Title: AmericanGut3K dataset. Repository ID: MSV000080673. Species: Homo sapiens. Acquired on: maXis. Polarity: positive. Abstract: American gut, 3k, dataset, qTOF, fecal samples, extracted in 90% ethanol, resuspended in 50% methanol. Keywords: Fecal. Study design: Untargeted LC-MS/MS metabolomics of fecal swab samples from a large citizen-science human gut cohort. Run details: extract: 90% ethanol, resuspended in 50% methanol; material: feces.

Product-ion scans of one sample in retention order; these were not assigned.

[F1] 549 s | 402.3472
{"mz": [132.0794,133.0989,136.0520,137.0573,138.0661,149.0609,150.0691,150.0957,151.1153,154.0815,156.0755,163.0736,164.0829,169.1025,177.0892,188.1435,191.1028,207.1196,227.2021,242.1101,257.2234,327.2013,330.3141,399.3954,400.2405,400.2757,400.3636,402.3490], "intensity": [3,3,14,30,13,4,12,3,4,4,2,5,4,3,30,3,2,4,3,6,4,4,4,3,3,8,9,100]}

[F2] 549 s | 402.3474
{"mz": [123.0476,136.0498,137.0603,138.0669,139.0687,146.0540,150.0686,151.0763,161.0968,163.0731,165.1584,171.1376,177.0902,190.1532,191.1076,199.0680,201.1712,311.2906,320.2793,343.0884,382.2802,383.3271,392.8335,400.1011,400.2381,400.2769,400.3959,402.3495], "intensity": [3,17,33,11,2,2,2,3,3,7,2,2,28,2,3,2,3,4,3,2,2,2,3,2,3,4,9,100]}

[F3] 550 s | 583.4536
{"mz": [79.0658,115.0742,117.0891,125.1367,135.1173,136.1127,175.1349,186.1211,233.1733,282.2456,291.2137,312.2515,325.2097,348.9830,437.2625,467.3123,534.3653,540.4069,557.9983,564.5013,580.3965,580.5172,580.8966,581.2870,581.4419,581.4916,581.5536,583.4533], "intensity": [7,5,12,6,12,6,5,10,9,7,5,12,7,6,5,6,5,6,6,7,12,8,5,7,12,6,5,100]}

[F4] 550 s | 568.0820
{"mz": [99.0807,117.0903,175.1307,204.1538,233.1727,281.2923,282.2778,283.2836,291.2107,299.3093,300.3027,309.3280,310.3098,311.3199,327.3385,328.3375,565.5648,566.5646], "intensity": [4,21,14,4,7,18,82,33,5,13,4,19,100,12,12,7,87,42]}

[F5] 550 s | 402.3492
{"mz": [97.0987,111.1166,122.0657,132.0966,135.0849,136.0523,137.0580,138.0666,150.1343,164.1528,172.9119,177.0906,191.0988,203.1650,205.1896,235.1017,254.1990,300.2223,301.1267,345.2086,373.3011,400.2205,400.3526,400.3898,402.3482], "intensity": [6,5,6,5,4,4,53,31,5,5,4,29,7,6,6,6,4,5,6,5,5,8,24,13,100]}

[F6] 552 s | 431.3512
{"mz": [77.0375,98.9835,108.9404,109.0973,137.0585,149.0989,151.0732,153.0552,165.0526,165.0883,167.0675,177.0863,178.0910,181.0827,190.0800,193.0833,198.9861,204.1078,205.1173,207.0988,247.1570,262.1028,291.1971,395.3194,429.2894,429.3399,429.3727,431.3546], "intensity": [5,98,5,7,5,10,12,5,12,38,36,15,5,6,6,16,5,5,5,5,5,5,9,5,27,15,66,100]}

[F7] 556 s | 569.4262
{"mz": [95.0901,100.0841,111.0840,123.1137,133.0847,135.1161,167.1301,175.1353,256.0370,261.1545,282.2791,283.2850,310.3114,311.3134,313.3211,327.3377,328.3346,372.2207,375.3091,378.2746,455.3875,476.3544,566.4551,566.5685,566.8958,567.4302,567.5658,569.4240], "intensity": [12,13,10,10,13,13,17,11,10,10,54,30,86,51,14,19,15,11,13,10,10,10,12,100,12,15,19,10]}

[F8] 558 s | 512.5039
{"mz": [87.0418,196.2109,208.2050,209.2110,224.2380,226.2219,227.2005,236.2362,237.2433,240.2701,242.2477,243.2505,252.2670,254.2516,264.2675,270.2804,271.2861,404.3989,475.4711,476.4741,492.4754,493.4406,493.4838,494.4895,495.4943,509.5497,510.4090,512.5072], "intensity": [7,6,37,8,11,10,10,46,11,7,18,7,27,6,6,18,6,7,8,9,71,9,16,82,26,13,16,100]}

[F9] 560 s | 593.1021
{"mz": [81.0294,89.0550,117.0707,117.0909,146.1048,155.0676,158.1183,175.1318,185.1147,195.7807,215.1439,233.1733,234.1810,244.1626,266.1783,291.2228,310.3125,311.2932,311.7142,313.2128,327.3024,334.2421,349.2609,352.2505,485.0024,572.5182,575.5016,576.4531], "intensity": [23,9,11,100,9,9,10,40,10,10,26,14,12,26,10,22,25,17,9,11,9,16,19,15,9,10,9,10]}

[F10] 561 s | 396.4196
{"mz": [83.0869,95.0849,97.0654,109.0660,117.0918,163.1100,163.1472,172.1733,173.0485,195.1248,239.1483,256.2623,257.2652,271.1883,272.2095,295.2377,296.2903,308.2479,347.3645,350.2964,354.3716,393.1956,394.2146,394.4012,396.4209], "intensity": [4,2,4,3,2,2,2,2,2,2,2,3,3,2,3,2,2,2,1,3,2,1,1,2,100]}

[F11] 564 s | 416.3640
{"mz": [150.0673,151.0742,152.0793,191.1057,205.1206,416.3634], "intensity": [9,62,10,19,4,100]}

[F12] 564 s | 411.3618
{"mz": [83.0862,84.0510,95.0819,97.0640,108.0944,109.0635,119.0832,130.9769,142.0699,147.1124,149.1309,151.1141,158.1014,160.1210,161.1298,171.1179,175.1509,177.0900,189.1233,199.1676,200.1478,220.2139,227.1838,229.1537,229.1960,255.2233,262.1942,411.3634], "intensity": [5,5,5,13,5,19,8,5,4,8,10,5,5,5,5,4,5,8,5,5,5,4,5,4,4,6,4,100]}

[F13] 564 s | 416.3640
{"mz": [150.0662,151.0745,152.0796,177.0900,191.1043,205.1202,414.3694,416.3652], "intensity": [6,60,7,4,12,4,3,100]}

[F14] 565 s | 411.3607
{"mz": [97.0981,107.0860,109.0643,109.0975,112.0752,123.0811,145.1071,151.0730,161.1360,162.0665,174.1079,175.1443,177.0923,187.1565,193.8979,214.2462,219.1451,231.2102,255.2112,295.2395,299.2253,300.2449,301.2287,309.2598,311.2470,313.2547,315.3026,411.3630], "intensity": [3,3,12,5,3,8,5,3,5,4,4,5,3,4,5,3,4,4,4,4,3,3,3,3,5,5,4,100]}

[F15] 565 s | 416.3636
{"mz": [135.0803,150.0679,151.0744,152.0772,177.0913,191.1053,192.1097,205.1208,414.3754,416.3645], "intensity": [2,7,43,7,3,10,2,5,3,100]}

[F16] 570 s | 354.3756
{"mz": [89.0783,95.0857,133.0993,135.1167,137.0956,221.1503,221.1662,239.1803,274.1831,285.3086,293.2464,294.2414,295.0646,337.2473,337.3502,354.3715], "intensity": [7,7,6,12,6,7,8,7,7,8,11,6,5,4,6,100]}

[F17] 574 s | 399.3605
{"mz": [83.0867,95.0833,97.0628,98.0683,109.0581,123.0580,123.0804,136.0160,161.1357,163.1499,191.1446,191.1725,199.1451,230.1880,233.2333,286.3021,299.1628,301.2471,311.2900,329.3149,369.3521,381.3486,397.2635,397.3838,397.4096,397.4664,399.3629], "intensity": [4,5,7,4,9,5,3,7,3,4,4,3,6,5,4,6,4,4,5,3,3,5,8,3,3,3,100]}

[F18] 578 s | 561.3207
{"mz": [109.1000,124.0901,136.1161,173.1319,207.1382,215.1704,257.2439,282.2752,294.2763,299.2518,399.2392,451.2669,457.2822,474.2742,515.2231,515.3212,523.4714,552.5728,553.8174,554.4169,558.2506,558.3759,558.4384,559.0605,559.2512,559.3881,559.5130,561.3251], "intensity": [5,14,5,5,5,5,5,12,5,5,6,5,5,5,5,9,5,5,6,5,6,6,6,7,6,100,20,78]}

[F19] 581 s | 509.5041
{"mz": [87.0464,99.0820,137.0944,147.1165,156.0727,157.1184,164.0690,190.0582,254.2495,255.2472,267.1667,271.2731,281.2903,282.2793,283.0770,284.2855,299.2466,299.3013,311.1795,328.3477,329.3415,463.1823,467.3780,506.3829,506.8513,507.3337,507.4687,509.5076], "intensity": [12,8,12,12,7,21,11,6,51,21,10,17,14,100,9,18,11,7,7,6,7,13,9,7,7,23,8,98]}

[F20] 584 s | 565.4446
{"mz": [76.0374,140.1493,145.0852,190.1270,191.1783,251.2376,257.2567,270.2900,281.2783,282.2645,283.2823,284.2906,309.3198,310.3109,311.3194,326.2733,327.2714,344.2741,350.3364,387.2132,451.1195,534.5002,546.5199,562.3271,562.5251,562.8998,563.3541,565.4449], "intensity": [5,5,4,5,8,5,5,5,7,5,9,9,5,18,11,19,6,15,5,5,7,6,6,18,6,5,11,100]}

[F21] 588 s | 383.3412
{"mz": [87.0398,123.1135,135.1148,145.1048,149.1303,172.0971,184.1189,185.1064,186.1111,187.1238,188.1294,196.0520,199.1222,213.1300,214.2144,217.1854,368.3227,369.3165,383.3431], "intensity": [3,4,3,3,4,5,4,6,3,47,3,4,4,3,2,3,3,2,100]}

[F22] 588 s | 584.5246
{"mz": [240.2690,252.2671,253.2710,254.2515,270.2783,271.2793,272.2567,282.2791,506.4922,507.4912,524.5041,525.5063,566.5164,567.5223,584.5273], "intensity": [6,26,8,4,30,4,14,5,10,4,100,37,45,10,53]}

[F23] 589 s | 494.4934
{"mz": [82.0728,98.9838,171.0167,238.2561,247.0497,256.2595,257.2639,272.2670,376.2504,421.2689,428.3484,433.3421,457.3507,492.4314,492.5219], "intensity": [18,81,24,52,22,100,26,23,18,15,26,15,19,22,16]}

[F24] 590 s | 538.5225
{"mz": [122.1023,147.1171,220.2186,264.2654,268.2162,268.2601,269.9185,270.2805,281.2275,281.2505,282.2805,283.2799,284.2889,288.2743,288.2917,297.2953,299.3023,314.3065,333.2715,371.2254,503.5018,520.5045,521.4438,521.5217,522.5338,536.5149,536.5759,538.5219], "intensity": [6,10,5,18,7,15,5,42,7,7,26,12,15,5,6,5,7,9,14,5,11,35,6,32,10,19,24,100]}

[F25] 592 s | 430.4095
{"mz": [133.1030,135.1177,138.0997,149.1405,151.1410,161.1329,163.1446,164.1553,165.0876,175.1096,196.9574,250.2116,263.2766,359.2660,415.2533,428.2975], "intensity": [46,86,40,60,49,100,53,47,39,40,56,49,56,44,39,60]}

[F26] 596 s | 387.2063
{"mz": [283.1506,341.1917,383.7773,385.2521,385.2876], "intensity": [27,100,18,74,34]}

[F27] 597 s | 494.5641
{"mz": [98.9815,141.1624,238.2557,265.1618,269.8110,444.8060,459.3770,492.5042,492.5507,494.5671], "intensity": [13,5,4,4,3,5,3,3,4,100]}

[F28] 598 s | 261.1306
{"mz": [95.0705,173.0842,175.0611,201.0602,218.1880,231.0270,261.1292], "intensity": [9,7,5,6,11,12,100]}

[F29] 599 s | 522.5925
{"mz": [95.0452,95.0835,133.0820,164.1399,165.0868,203.1721,223.1275,264.2371,264.2604,265.2557,270.2832,361.1072,403.2138,403.2567,410.8755,479.3135,481.3197,506.5287,507.5330,520.2866,520.4983,520.5766], "intensity": [66,64,68,45,39,59,45,32,30,41,54,32,48,34,55,34,32,39,46,41,36,100]}

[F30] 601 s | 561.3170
{"mz": [115.0673,124.0808,155.9742,277.8146,309.3205,310.3126,360.2138,393.3051,480.3187,493.2478,511.2659,558.1726,558.4733,559.0594,559.3821,559.5314], "intensity": [5,6,5,4,6,6,6,6,4,5,4,7,5,4,100,19]}
